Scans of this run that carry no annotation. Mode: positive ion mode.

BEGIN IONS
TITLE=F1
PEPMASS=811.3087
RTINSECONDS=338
425.1385 100
426.1387 16
427.1388 12
184.0706 9
425.2102 7
664.8633 7
140.0655 5
156.9983 5
573.9966 5
591.8111 5
389.9716 5
757.7509 5
168.0382 5
534.0500 5
END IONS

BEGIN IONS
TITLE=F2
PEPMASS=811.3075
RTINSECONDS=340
425.1372 100
426.1427 39
425.1899 14
409.1702 8
184.0723 7
793.1425 7
225.1111 7
204.0752 7
318.0765 7
402.3034 6
428.1414 6
429.0116 6
574.9305 5
623.4033 5
END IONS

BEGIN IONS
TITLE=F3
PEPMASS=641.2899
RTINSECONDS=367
367.1510 100
300.1120 94
367.6534 64
434.1845 53
119.0836 48
233.0744 33
368.1523 20
434.6856 17
301.1208 16
435.1844 16
242.0856 12
369.1570 12
227.1730 12
437.1982 12
END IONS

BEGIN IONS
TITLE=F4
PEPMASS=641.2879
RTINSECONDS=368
300.1127 100
367.6559 49
437.1934 47
434.1919 39
438.2014 36
233.0746 31
367.1485 24
230.1367 19
309.1207 18
233.0108 17
226.1318 17
513.1786 17
120.0876 17
301.1095 17
END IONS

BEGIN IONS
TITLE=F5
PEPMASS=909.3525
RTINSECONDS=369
437.1942 100
438.1942 35
499.1623 32
439.1955 17
496.1543 15
491.1417 14
493.3419 8
119.0832 6
176.0656 6
490.1279 6
491.3036 6
437.2534 6
494.1453 6
505.3524 6
END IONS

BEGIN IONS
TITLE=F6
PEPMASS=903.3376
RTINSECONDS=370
489.1356 100
437.1926 32
491.1257 29
490.1435 23
453.1680 14
119.0838 14
474.8287 12
493.3458 12
164.9214 11
705.8645 11
495.1533 11
509.1396 11
492.1379 10
546.7933 10
END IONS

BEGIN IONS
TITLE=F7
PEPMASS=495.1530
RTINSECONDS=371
437.1924 100
439.1950 19
184.0720 19
210.1423 19
438.2007 18
124.9894 14
112.9895 13
439.1533 13
230.1009 13
143.0120 13
117.0701 13
195.0359 13
428.6526 13
414.1020 12
END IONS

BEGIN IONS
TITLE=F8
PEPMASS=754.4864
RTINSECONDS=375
437.1950 100
438.1972 15
184.0733 10
593.1101 10
126.0573 10
168.0393 9
336.1662 9
186.0746 9
138.0541 8
279.0305 8
429.1636 8
303.9806 7
439.2288 7
493.0246 7
END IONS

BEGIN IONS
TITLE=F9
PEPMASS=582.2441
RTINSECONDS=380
437.1940 100
438.1996 30
110.0631 18
184.1678 17
202.1259 17
336.1989 15
416.2005 15
193.1336 15
352.3193 14
437.2895 14
303.1261 13
176.0665 13
229.0891 13
277.0814 13
END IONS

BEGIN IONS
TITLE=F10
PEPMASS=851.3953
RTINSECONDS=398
437.1949 100
438.1963 30
439.2035 13
184.0726 11
518.3195 10
519.3268 8
621.5932 8
156.9510 7
483.3057 7
384.2693 7
661.6179 7
644.1962 7
799.0093 7
186.0775 6
END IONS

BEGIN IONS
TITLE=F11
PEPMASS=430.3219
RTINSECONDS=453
430.3193 100
297.2754 69
87.1034 63
119.0849 61
130.0658 60
184.0735 60
202.1145 60
262.1786 60
138.9899 58
156.1449 58
88.9967 56
357.3028 56
102.0917 55
112.1143 54
END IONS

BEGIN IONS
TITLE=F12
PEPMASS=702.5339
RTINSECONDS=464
184.0724 100
133.0836 35
177.1085 31
185.0741 18
89.0578 17
441.3242 12
127.8736 11
134.0887 11
137.0560 11
175.1226 11
372.1107 11
547.4256 11
213.9748 10
605.5419 10
END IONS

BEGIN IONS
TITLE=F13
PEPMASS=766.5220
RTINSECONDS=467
184.0734 100
507.4071 34
185.0719 29
605.5454 23
627.5287 20
589.4824 19
313.2704 18
630.4383 18
607.4936 16
277.2159 16
186.0761 16
631.4142 15
152.1271 15
169.8000 15
END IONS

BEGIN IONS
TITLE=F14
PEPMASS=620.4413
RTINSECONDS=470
620.4407 100
184.0722 43
219.1292 24
331.0211 21
167.8808 20
477.2344 19
482.3886 19
358.0696 18
364.1665 18
87.0403 18
133.0847 18
397.8416 18
451.1733 18
138.0680 18
END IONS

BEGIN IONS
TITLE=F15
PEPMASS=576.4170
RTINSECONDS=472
576.4144 100
291.0034 28
119.0809 27
271.1416 26
369.1296 26
495.3038 26
238.8302 24
162.0468 24
273.7687 22
144.0670 22
251.0937 22
227.1222 21
474.2486 21
479.1399 21
END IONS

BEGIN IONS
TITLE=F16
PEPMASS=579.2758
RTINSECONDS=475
579.2748 100
561.2639 14
189.0855 12
84.0799 11
562.2595 11
124.9925 10
395.3080 10
395.3521 10
439.4180 10
142.1575 9
440.2537 9
231.1575 9
119.0831 9
123.1105 9
END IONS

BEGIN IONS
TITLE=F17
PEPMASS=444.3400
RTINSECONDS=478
444.3376 100
98.9803 26
180.9554 23
184.0717 15
86.0952 15
266.1721 15
176.0632 14
419.9232 14
235.2375 14
218.1388 13
124.9948 12
319.0944 12
344.1288 12
175.0860 12
END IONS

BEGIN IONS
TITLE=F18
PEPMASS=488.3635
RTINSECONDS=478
488.3633 100
350.1583 53
182.9987 53
292.1986 50
265.2551 50
140.0842 47
147.0025 45
315.1262 44
313.1673 39
185.0401 38
387.2397 37
135.0990 35
339.0624 35
357.2314 35
END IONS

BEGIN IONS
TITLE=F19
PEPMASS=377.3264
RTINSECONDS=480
184.0742 100
264.2644 87
91.0413 80
182.0862 76
265.2841 64
195.0979 63
195.1099 63
160.8346 62
196.1230 62
238.2256 59
230.0980 56
173.0769 55
209.1092 50
270.1531 47
END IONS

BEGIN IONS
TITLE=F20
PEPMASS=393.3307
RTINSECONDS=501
184.0737 100
393.3291 35
264.2701 19
129.1085 17
390.2849 16
108.0845 15
86.0972 15
192.1760 13
376.3834 12
180.1699 12
231.2119 12
391.3421 12
265.2732 11
335.1970 11
END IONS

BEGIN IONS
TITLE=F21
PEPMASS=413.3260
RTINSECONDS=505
413.3258 100
264.2677 26
184.0754 21
263.1100 12
360.1421 12
184.0519 12
256.2263 11
231.1005 11
359.2486 11
210.0908 11
95.0819 10
171.0303 10
195.0779 10
262.2498 10
END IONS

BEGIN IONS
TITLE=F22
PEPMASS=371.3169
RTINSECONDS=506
369.2988 100
88.0374 20
257.1627 15
95.0838 15
155.1060 14
325.3417 14
176.8662 14
237.1043 14
302.0049 13
151.0162 13
152.1052 13
208.0902 13
275.9973 13
175.1572 12
END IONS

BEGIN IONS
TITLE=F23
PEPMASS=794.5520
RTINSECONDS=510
184.0724 100
605.5466 49
140.0664 30
535.4320 28
606.5499 27
617.5092 23
495.4076 22
185.0762 16
123.1127 12
341.3050 12
607.5519 11
636.5336 11
536.4356 11
658.4359 11
END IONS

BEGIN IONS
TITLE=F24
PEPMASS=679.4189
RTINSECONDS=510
679.4173 100
184.0724 15
267.1198 15
324.1909 10
323.1802 9
264.2694 8
249.8827 7
138.0563 7
536.5035 7
421.7990 7
518.4915 6
258.0844 6
187.1470 6
203.0594 6
END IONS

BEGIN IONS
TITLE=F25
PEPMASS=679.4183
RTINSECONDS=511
679.4180 100
184.0768 23
417.1823 10
324.1889 9
645.4623 7
537.2653 7
537.4773 7
264.2647 7
663.4575 7
296.2608 6
325.1990 6
377.1863 6
326.1891 6
501.5042 6
END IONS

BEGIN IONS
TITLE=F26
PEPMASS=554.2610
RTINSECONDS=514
554.2618 100
419.1845 26
483.2133 12
413.3786 11
550.6498 11
80.9452 11
119.0813 11
471.3318 11
293.9956 11
420.2127 10
159.1024 10
206.8931 10
311.2917 9
320.8689 9
END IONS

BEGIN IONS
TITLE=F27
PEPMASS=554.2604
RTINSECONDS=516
554.2623 100
419.1823 18
420.1763 14
85.0617 10
548.9536 10
140.0702 9
177.1068 9
270.0489 9
406.1680 9
206.0906 8
355.0635 8
408.1977 8
271.9436 7
343.1710 7
END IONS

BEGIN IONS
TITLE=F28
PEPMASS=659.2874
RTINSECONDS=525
659.2848 100
393.0859 24
394.0901 18
230.0918 16
92.0035 16
137.1771 14
582.2526 14
639.3016 14
522.3762 13
188.0700 13
654.5687 13
133.1008 12
277.1472 12
237.9524 12
END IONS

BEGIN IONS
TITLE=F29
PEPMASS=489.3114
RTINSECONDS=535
489.3131 100
193.1000 8
153.0624 7
200.0563 7
223.0987 7
311.2840 7
312.2783 7
148.0864 6
195.1013 6
421.3698 6
321.2314 6
372.2831 6
369.2554 6
381.1841 5
END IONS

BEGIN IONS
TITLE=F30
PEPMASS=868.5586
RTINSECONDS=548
184.0718 100
605.5527 56
204.0864 25
810.5934 24
811.6030 24
606.5467 23
145.0999 17
216.1207 16
725.5458 16
208.0035 16
301.2136 16
133.0826 16
470.3184 16
143.0669 15
END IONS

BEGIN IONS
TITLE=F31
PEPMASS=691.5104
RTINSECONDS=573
691.5125 100
689.5056 32
184.0763 29
688.4830 17
247.2154 14
318.2209 14
354.2315 13
184.1047 12
207.9979 12
495.4097 12
85.0982 11
186.0877 11
551.5317 11
150.1351 11
END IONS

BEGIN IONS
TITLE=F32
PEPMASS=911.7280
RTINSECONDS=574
911.7253 100
909.7123 51
305.9806 48
523.9810 32
184.0744 24
741.5356 19
306.9804 18
590.4901 17
725.5558 16
748.6228 16
458.3667 16
124.0895 15
404.3183 15
119.0854 15
END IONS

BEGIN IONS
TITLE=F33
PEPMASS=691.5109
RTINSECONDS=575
691.5128 100
184.0710 34
688.4942 25
689.5898 11
688.6779 9
215.1308 9
144.0622 9
327.2917 9
689.5096 9
156.1000 9
163.0809 9
277.2397 9
231.1604 8
185.0804 8
END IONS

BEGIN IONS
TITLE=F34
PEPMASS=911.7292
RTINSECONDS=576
911.7269 100
909.7180 68
305.9810 54
337.2419 23
247.1676 21
528.3680 16
171.0820 15
593.4118 15
908.6622 15
727.6335 14
617.5264 13
283.0190 13
284.0029 13
430.0812 13
END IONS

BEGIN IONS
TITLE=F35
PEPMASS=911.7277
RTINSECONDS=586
911.7307 100
909.7130 93
305.9854 25
909.6392 25
303.9907 25
908.7211 24
908.6775 22
306.9857 19
150.0623 19
589.4897 19
275.1950 18
431.1133 18
725.5522 18
909.5632 18
END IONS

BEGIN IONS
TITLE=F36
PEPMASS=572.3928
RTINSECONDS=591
572.3954 100
266.1380 42
400.2430 36
249.1339 31
248.1297 29
202.1209 28
157.0986 20
460.2626 19
220.1341 19
570.5930 18
348.1398 17
164.9199 16
512.3763 15
164.9472 15
END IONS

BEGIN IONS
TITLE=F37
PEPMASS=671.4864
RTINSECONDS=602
671.4859 100
335.2140 31
333.2034 29
265.2762 22
669.4708 22
231.2119 15
268.1246 15
142.1172 15
94.0687 14
129.0543 14
646.9372 14
284.1471 14
133.0664 14
601.4236 14
END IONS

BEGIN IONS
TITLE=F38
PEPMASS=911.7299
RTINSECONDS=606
911.7238 100
909.7155 66
305.9811 32
725.5521 17
239.0928 15
591.4814 14
228.9115 13
780.5370 12
589.4767 12
630.4699 12
247.2001 12
616.5001 12
617.5841 12
126.1330 11
END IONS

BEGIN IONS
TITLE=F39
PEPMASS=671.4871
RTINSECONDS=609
671.4876 100
116.0787 18
341.1893 16
341.3104 16
304.1611 16
109.0998 15
531.3555 15
205.1614 15
349.2296 14
430.1570 14
459.4113 14
265.2782 14
482.2487 14
369.3484 14
END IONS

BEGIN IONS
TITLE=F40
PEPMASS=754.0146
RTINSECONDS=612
184.0723 100
203.1260 11
117.0892 11
87.0401 10
175.1323 8
253.0735 6
287.1805 6
271.0825 6
316.2080 5
201.1176 5
176.1367 5
751.5591 5
179.0267 5
172.9406 5
END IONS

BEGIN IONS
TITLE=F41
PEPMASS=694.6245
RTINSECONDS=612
694.6320 100
691.4415 47
692.4342 35
691.5101 19
269.0982 16
325.1659 14
184.0764 14
407.2209 14
690.4731 13
381.2498 13
692.5020 13
239.2417 13
632.4417 12
347.3510 12
END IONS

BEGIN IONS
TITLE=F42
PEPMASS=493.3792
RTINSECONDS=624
405.3276 100
433.3221 82
451.3320 77
406.3273 33
434.3291 25
254.0507 25
188.0726 24
253.0438 22
407.3326 20
309.1059 19
180.8856 18
366.1718 18
365.1701 16
451.2743 14
END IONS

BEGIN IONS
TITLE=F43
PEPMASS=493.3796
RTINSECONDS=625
405.3274 100
433.3192 55
451.3281 41
406.3282 37
434.3250 19
452.3327 18
407.3407 13
365.1779 11
336.8002 8
297.1292 8
93.0649 7
493.3817 7
408.3296 7
309.0980 7
END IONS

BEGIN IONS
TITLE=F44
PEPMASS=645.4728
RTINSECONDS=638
645.4750 100
293.2097 26
264.2662 24
557.5627 18
333.2039 17
282.2749 16
642.6226 15
89.0552 14
468.3731 14
334.1074 14
528.4249 14
309.1744 14
613.5668 14
339.2929 13
END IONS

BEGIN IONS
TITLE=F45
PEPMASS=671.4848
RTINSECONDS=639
671.4852 100
335.2240 17
119.0861 16
533.4140 16
442.3246 15
483.3741 13
305.9899 13
389.2277 12
86.0914 12
201.1263 12
240.1499 12
86.0305 11
195.1344 11
351.2487 11
END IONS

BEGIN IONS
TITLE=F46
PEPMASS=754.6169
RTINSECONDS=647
184.0725 100
253.0701 59
164.0133 8
177.1058 8
181.0503 8
254.0714 7
615.4874 7
209.0798 7
228.1321 6
89.9007 6
616.4977 6
185.0807 6
482.3852 6
104.0468 6
END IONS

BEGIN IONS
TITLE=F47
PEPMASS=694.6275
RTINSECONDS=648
694.6270 100
550.4761 22
105.0672 20
383.1295 18
310.2841 17
488.0333 16
267.2061 14
653.5721 14
266.2906 13
386.3735 13
185.0823 13
193.0771 12
325.9611 12
678.6713 12
END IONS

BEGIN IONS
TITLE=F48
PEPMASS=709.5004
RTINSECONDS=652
641.5134 100
642.5169 39
707.4665 25
184.0745 24
221.0910 20
643.5045 20
81.0563 19
526.6436 19
351.0747 19
199.1332 18
266.1402 18
445.2826 18
642.6384 18
295.8977 18
END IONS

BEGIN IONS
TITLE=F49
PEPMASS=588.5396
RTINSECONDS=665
588.5460 100
353.2082 11
586.4507 11
335.2559 10
147.1136 10
585.4354 10
196.0704 9
484.5825 9
378.1680 9
389.3830 9
586.5459 9
447.2812 9
585.4772 8
128.1506 8
END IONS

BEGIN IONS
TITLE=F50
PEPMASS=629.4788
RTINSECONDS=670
629.4776 100
123.1153 11
283.1805 11
373.2460 10
291.1911 10
626.6791 10
200.1641 10
202.1461 10
299.0624 9
231.0011 9
335.2636 9
313.2767 9
425.3883 8
90.9771 8
END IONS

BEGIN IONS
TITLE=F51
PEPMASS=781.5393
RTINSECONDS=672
101.0678 100
184.0740 36
146.9797 34
597.4785 29
453.3574 20
185.0725 18
641.5131 18
104.1041 16
725.5663 13
575.5058 13
194.9999 12
721.4821 12
216.9220 12
779.5555 12
END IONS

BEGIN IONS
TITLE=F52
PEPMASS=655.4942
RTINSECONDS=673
655.4907 100
588.5359 14
316.9287 11
316.2072 10
265.2488 10
143.0812 10
146.0882 9
599.4930 9
307.3343 9
152.0512 9
560.3530 9
451.4273 9
574.0964 8
458.0826 8
END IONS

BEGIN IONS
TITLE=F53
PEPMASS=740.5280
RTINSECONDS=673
269.1043 100
251.0889 27
120.9641 23
285.2443 23
164.0099 22
79.0622 21
86.0916 19
597.5139 17
603.5322 17
675.5308 17
683.4928 16
600.5082 16
308.1487 15
233.0810 15
END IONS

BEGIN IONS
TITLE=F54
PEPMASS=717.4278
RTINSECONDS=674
497.2774 100
498.2812 29
717.4214 29
605.5499 28
577.5250 27
184.0731 21
576.4963 18
575.5042 15
190.0026 15
349.1142 14
264.2688 13
365.1425 13
584.5361 13
210.0648 12
END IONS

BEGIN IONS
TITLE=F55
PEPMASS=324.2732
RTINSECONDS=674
324.2744 100
112.0176 22
196.1065 14
151.1138 14
240.1227 14
83.0858 13
116.0508 13
145.0903 12
258.8197 12
99.0111 10
100.0195 10
121.0723 10
126.0372 10
226.1129 10
END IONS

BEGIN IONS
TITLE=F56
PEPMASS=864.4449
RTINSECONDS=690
864.4460 100
429.2496 25
119.0844 18
129.0638 18
147.1162 17
428.2582 17
146.9788 16
668.0460 15
297.0959 15
89.0589 15
430.2769 15
184.0684 15
77.0025 14
319.0562 14
END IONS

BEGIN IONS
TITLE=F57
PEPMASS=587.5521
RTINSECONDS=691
587.5565 100
249.1361 17
232.0719 16
305.3135 15
443.3471 14
177.1151 13
294.1088 13
407.1990 13
185.0027 12
292.0533 12
371.2270 12
416.4204 12
585.5902 12
401.2401 11
END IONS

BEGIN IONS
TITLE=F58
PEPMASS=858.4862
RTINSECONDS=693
119.0853 100
427.2529 88
428.2568 36
573.3115 29
841.4456 18
413.2206 15
133.0653 15
281.1395 15
539.2787 12
415.2141 12
253.1252 12
429.2560 11
111.0441 9
842.4471 9
END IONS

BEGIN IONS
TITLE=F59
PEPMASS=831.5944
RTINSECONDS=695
831.5912 100
184.0720 35
781.5656 22
86.0931 22
312.0419 21
649.5405 20
762.4922 20
773.5070 19
281.2922 19
827.7365 19
207.9949 18
829.6326 18
327.2087 18
567.4695 18
END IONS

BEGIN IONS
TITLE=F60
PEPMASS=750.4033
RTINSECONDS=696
709.3758 100
711.3800 74
710.3769 58
712.3749 39
184.0727 36
747.4876 28
748.4935 23
141.0899 20
588.5332 20
453.3611 18
124.0846 18
226.9536 17
710.4377 16
107.0839 16
END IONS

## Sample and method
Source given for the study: Homo sapiens
Mass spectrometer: maXis
Preparation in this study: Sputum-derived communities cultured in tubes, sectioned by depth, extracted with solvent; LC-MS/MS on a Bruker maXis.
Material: sputum culture section
Study: 3D WinCF Tubes
